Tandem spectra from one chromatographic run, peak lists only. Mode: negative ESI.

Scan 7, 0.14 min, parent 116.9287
Peak m/z	100.926	116.929
I	632	999

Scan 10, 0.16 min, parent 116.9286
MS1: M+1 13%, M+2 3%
Peak m/z	100.925	116.928
I	839	999

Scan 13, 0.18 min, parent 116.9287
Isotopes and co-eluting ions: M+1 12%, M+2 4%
Peak m/z	116.929
I	999

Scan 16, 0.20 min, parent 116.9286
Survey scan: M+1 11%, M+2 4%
Peak m/z	100.925	116.928
I	363	999

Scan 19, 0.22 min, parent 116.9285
Peak m/z	100.926	116.928
I	877	999

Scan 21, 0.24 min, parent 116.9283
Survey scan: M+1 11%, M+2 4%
Peak m/z	116.927
I	999

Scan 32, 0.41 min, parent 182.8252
Peak m/z	182.826
I	999

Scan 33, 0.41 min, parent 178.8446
Peak m/z	100.925	178.845
I	149	999

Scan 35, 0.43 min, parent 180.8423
Peak m/z	100.925	180.842
I	142	999

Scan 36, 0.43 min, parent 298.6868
Peak m/z	226.809	298.689
I	406	999

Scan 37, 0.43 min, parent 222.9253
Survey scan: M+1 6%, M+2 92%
Peak m/z	204.913
I	999

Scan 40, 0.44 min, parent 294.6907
Peak m/z	194.029
I	999

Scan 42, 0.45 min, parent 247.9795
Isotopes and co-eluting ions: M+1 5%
Peak m/z	126.904
I	999

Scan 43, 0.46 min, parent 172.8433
Peak m/z	128.892	172.842
I	256	999

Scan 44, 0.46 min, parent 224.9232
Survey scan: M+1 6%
Peak m/z	126.905
I	999

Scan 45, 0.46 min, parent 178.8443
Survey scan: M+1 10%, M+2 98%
Peak m/z	178.846
I	999

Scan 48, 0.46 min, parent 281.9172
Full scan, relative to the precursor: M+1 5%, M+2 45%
Peak m/z	126.905	174.837	180.828	201.991
I	999	826	711	730

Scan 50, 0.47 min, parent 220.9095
Peak m/z	117.930	126.905	174.842	175.843	182.826
I	340	479	999	867	416

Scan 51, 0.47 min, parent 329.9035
Peak m/z	126.905	165.894
I	999	46

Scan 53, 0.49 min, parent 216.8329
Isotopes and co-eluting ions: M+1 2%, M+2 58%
Peak m/z	172.843	174.841
I	999	83

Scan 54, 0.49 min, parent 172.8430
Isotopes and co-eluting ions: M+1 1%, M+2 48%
Peak m/z	110.067	128.891	154.949	172.843
I	93	158	93	999

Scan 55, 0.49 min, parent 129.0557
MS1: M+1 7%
Peak m/z	129.057
I	999

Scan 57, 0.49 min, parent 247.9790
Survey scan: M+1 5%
Peak m/z	126.904
I	999

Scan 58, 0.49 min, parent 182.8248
Peak m/z	100.924
I	999

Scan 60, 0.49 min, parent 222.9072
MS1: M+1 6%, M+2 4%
Peak m/z	126.905	150.922	152.971
I	999	909	577

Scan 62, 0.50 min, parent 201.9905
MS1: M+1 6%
Peak m/z	115.035
I	999

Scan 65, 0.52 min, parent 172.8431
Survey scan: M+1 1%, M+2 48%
Peak m/z	128.049	128.894	154.948	159.837	172.843
I	72	260	99	94	999

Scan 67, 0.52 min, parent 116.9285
Peak m/z	100.926	116.928
I	300	999

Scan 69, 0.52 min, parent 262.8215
Peak m/z	126.905	170.845	172.844	174.841	218.832	220.829
I	999	36	95	61	695	619

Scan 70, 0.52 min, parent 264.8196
Peak m/z	126.905	174.842	220.830
I	999	67	529

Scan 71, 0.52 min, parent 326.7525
Peak m/z	123.014	126.906	180.825
I	330	999	530

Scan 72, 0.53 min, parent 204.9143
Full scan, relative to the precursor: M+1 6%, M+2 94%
Peak m/z	162.893
I	999

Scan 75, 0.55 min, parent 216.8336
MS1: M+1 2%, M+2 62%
Peak m/z	172.843	174.841
I	999	86

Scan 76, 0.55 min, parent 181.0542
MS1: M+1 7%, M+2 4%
Peak m/z	180.842
I	999

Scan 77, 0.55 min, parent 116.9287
Peak m/z	100.925	116.930
I	264	999

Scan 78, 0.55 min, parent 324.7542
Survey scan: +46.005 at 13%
Peak m/z	126.908
I	999

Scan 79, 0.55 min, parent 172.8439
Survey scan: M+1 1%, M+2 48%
Peak m/z	128.893	154.948	172.843
I	291	277	999

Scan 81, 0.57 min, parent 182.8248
Peak m/z	100.926	126.905
I	627	999

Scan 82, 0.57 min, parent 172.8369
Peak m/z	172.843
I	999

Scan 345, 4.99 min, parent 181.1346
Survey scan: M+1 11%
Peak m/z	180.842
I	999

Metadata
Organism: Asparagopsis taxiformis
MS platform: Bruker timsTOF
Sampling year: 2021
Time: Winter
Material: gametophyte thalli
This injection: temp: 20; fractiontype: D'; sample source: sample
Dataset: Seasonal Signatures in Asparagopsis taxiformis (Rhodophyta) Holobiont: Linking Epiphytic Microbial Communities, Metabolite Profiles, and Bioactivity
